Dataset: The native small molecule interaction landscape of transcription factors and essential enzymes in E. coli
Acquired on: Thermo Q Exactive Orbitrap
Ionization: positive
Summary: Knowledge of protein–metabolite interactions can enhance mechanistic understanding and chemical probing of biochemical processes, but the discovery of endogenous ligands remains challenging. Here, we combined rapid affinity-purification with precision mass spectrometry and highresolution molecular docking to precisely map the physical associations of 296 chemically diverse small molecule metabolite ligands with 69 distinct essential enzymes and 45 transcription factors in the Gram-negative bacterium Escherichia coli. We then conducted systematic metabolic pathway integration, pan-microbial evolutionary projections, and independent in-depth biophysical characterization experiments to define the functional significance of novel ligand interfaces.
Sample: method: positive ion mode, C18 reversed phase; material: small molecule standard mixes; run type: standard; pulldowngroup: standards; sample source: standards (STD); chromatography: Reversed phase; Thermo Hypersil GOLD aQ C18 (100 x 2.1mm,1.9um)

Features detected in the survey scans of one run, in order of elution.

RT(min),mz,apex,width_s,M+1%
6.95,371.224,6.7e5,6,21
6.95,299.295,5.8e5,6,20
6.95,226.951,4.1e5,13,-
6.95,367.300,3.7e5,40,23
6.95,595.585,3.2e5,5,41
6.95,307.261,2.4e5,7,-
6.95,329.243,2.2e5,5,-
6.97,312.326,5.7e5,6,20
6.99,437.435,2.2e5,10,31
7.00,338.342,2.2e6,6,24
7.00,353.323,2.1e5,59,-
7.02,801.553,4.2e5,5,52
7.02,219.174,4.1e5,5,-
7.04,492.194,6.5e5,9,44
7.04,409.329,3.2e5,6,25
7.04,369.336,2.0e5,7,-
7.11,494.320,6.9e6,6,30
7.11,477.293,5.6e6,6,29
7.11,499.275,2.7e6,6,30
7.11,421.230,1.6e6,6,27
7.11,365.168,9.2e5,6,20
7.11,522.351,5.4e5,6,40
7.11,383.334,4.8e5,63,24
7.11,253.042,3.4e5,6,-
7.11,508.335,2.9e5,6,-
7.12,328.321,4.1e5,6,-
7.12,647.423,2.1e5,7,53
7.14,679.510,7.4e5,138,-
7.14,271.263,4.1e5,8,14
7.14,359.333,3.3e5,41,-
7.14,581.569,2.8e5,7,48
7.14,551.516,2.3e5,16,38
7.14,304.300,2.1e5,54,-
7.16,488.395,3.0e5,5,-
7.23,453.441,3.0e5,9,31
7.23,385.331,2.8e5,92,27
7.24,587.310,7.3e5,7,38
7.28,679.449,4.1e5,6,47
7.30,613.272,7.2e6,6,26
7.31,618.227,2.3e6,6,26
7.33,647.459,2.2e5,20,45
7.36,566.212,4.8e5,7,48
7.38,593.598,1.8e7,19,42
7.38,615.580,4.7e6,19,42
7.38,310.309,3.6e5,29,-
7.38,340.357,2.5e5,6,22
7.40,476.199,1.7e6,5,38
7.40,638.656,7.3e5,19,47
7.40,369.122,5.4e5,5,28
7.40,459.172,5.2e5,5,40
7.40,481.154,4.1e5,5,37
7.40,443.141,3.1e5,5,34
7.40,651.651,2.4e5,18,46
7.40,331.320,2.1e5,59,-
7.40,221.084,2.0e5,5,-
7.43,632.277,1.5e6,6,27
7.43,654.259,7.6e5,6,28
7.43,536.165,5.1e5,5,44
7.45,447.346,2.7e5,11,25
7.45,397.350,2.5e5,64,-
7.45,581.526,2.5e5,10,46
7.47,678.507,1.9e6,137,-
7.47,579.547,2.2e5,16,40
7.48,639.629,2.5e6,49,52
7.54,399.347,6.8e5,73,30
7.62,503.455,2.0e5,7,30
7.64,481.473,8.2e5,7,36
7.67,299.294,2.9e5,10,19
7.69,641.303,1.0e7,6,28
7.69,646.258,3.8e6,5,31
7.71,619.527,2.7e5,17,36
7.72,550.217,4.7e6,5,48
7.72,625.382,1.9e6,9,43
7.72,510.312,4.3e5,20,-
7.72,555.173,4.3e5,6,52
7.72,533.191,3.8e5,5,52
7.72,647.363,3.5e5,9,41
7.72,221.084,2.5e5,5,-
7.72,369.122,2.0e5,6,29
7.74,343.339,3.8e7,59,27
7.74,226.951,6.1e5,11,-
7.74,365.321,4.1e5,11,-
7.74,315.308,2.8e5,54,21
7.78,610.184,8.6e5,6,56
7.83,660.308,5.6e6,6,30
7.83,682.290,2.8e6,6,29
7.83,970.614,5.4e5,6,57
7.85,427.378,2.7e5,86,-
7.90,609.557,2.0e5,17,40
7.91,311.313,6.2e5,64,-
8.05,509.504,7.3e6,7,35
8.07,531.486,2.0e6,7,36
8.07,684.203,4.3e5,6,61
8.07,554.562,3.1e5,7,37
8.09,624.236,1.9e6,6,59
8.14,669.334,6.9e6,7,31
8.14,674.290,2.8e6,7,32
8.26,685.435,3.3e7,6,48
8.26,721.506,5.1e6,6,43
8.26,736.542,4.8e6,8,48
8.26,694.495,3.5e6,6,49
8.26,680.480,1.7e6,6,38
8.26,731.490,1.1e6,6,45
8.26,763.378,1.0e6,6,54
8.26,790.402,7.6e5,6,59
8.26,742.495,6.4e5,6,54
8.26,836.408,3.1e5,6,56
8.26,383.140,2.9e5,5,-
8.26,439.203,2.7e5,5,-
8.26,677.466,2.1e5,6,-
8.27,663.453,1.8e8,6,46
8.27,708.511,1.3e7,6,49
8.27,750.558,9.7e6,8,51
8.27,764.573,4.8e6,8,51
8.27,973.758,2.9e6,6,83
8.27,607.390,2.7e6,6,41
8.27,327.077,7.8e5,6,20
8.27,512.503,5.3e5,15,42
8.31,329.323,6.2e6,39,21
8.31,311.312,8.1e5,21,22
8.31,328.339,6.0e5,44,-
8.31,309.297,4.4e5,28,-
8.31,653.644,3.0e5,30,50
8.31,701.409,2.1e5,9,-
8.32,523.519,6.5e5,8,35
8.32,545.501,2.2e5,9,31
8.46,758.222,2.2e5,6,71
8.48,698.255,4.0e5,6,70
8.60,847.840,2.6e5,9,55
8.61,624.640,3.5e5,7,49
8.63,537.535,1.2e8,8,38
8.63,559.517,3.8e7,8,37
8.63,582.592,6.7e6,9,41
8.63,282.278,3.3e6,8,18
8.63,595.587,2.0e6,8,36
8.63,610.624,1.8e6,9,39
8.63,281.294,7.7e5,8,15
8.63,568.577,4.3e5,10,32
8.63,637.459,4.1e5,8,38
8.67,473.398,3.2e5,7,36
8.67,575.489,2.1e5,8,55
8.68,226.951,1.1e6,4,-
8.68,365.320,6.5e5,5,26
8.68,371.370,4.4e5,52,-
8.68,430.913,2.5e5,4,-
8.68,158.964,2.1e5,4,-
8.68,362.926,2.0e5,5,-
8.70,697.365,1.8e6,7,34
8.70,702.320,8.8e5,7,32
8.82,563.551,3.3e5,17,43
8.98,551.551,1.5e6,10,39
8.98,573.533,4.0e5,8,41
9.03,540.534,2.6e5,18,45
9.10,621.630,4.4e5,15,41
9.33,226.951,8.5e5,5,-
9.35,706.494,2.0e5,10,53
9.37,565.567,8.1e7,9,40
9.37,587.548,3.6e7,9,39
9.37,610.624,7.3e6,10,42
9.37,638.655,1.9e6,10,43
9.37,282.278,1.1e6,17,24
9.37,310.309,9.1e5,9,23
9.37,652.671,5.3e5,11,49
9.37,281.294,2.7e5,10,21
9.37,309.326,2.2e5,10,23
9.38,623.619,2.8e6,9,41
9.38,596.609,6.0e5,9,40
9.38,665.491,3.4e5,9,40
9.38,692.515,2.9e5,9,62
9.38,603.522,2.0e5,10,55
9.42,725.396,3.1e5,9,37
9.42,647.558,2.3e5,18,50
9.42,730.351,2.2e5,7,33
9.54,591.496,4.3e5,8,39
9.54,551.503,2.9e5,9,39
9.59,591.583,2.3e5,21,42
9.83,580.586,3.1e5,12,23
9.83,601.565,2.9e5,13,48
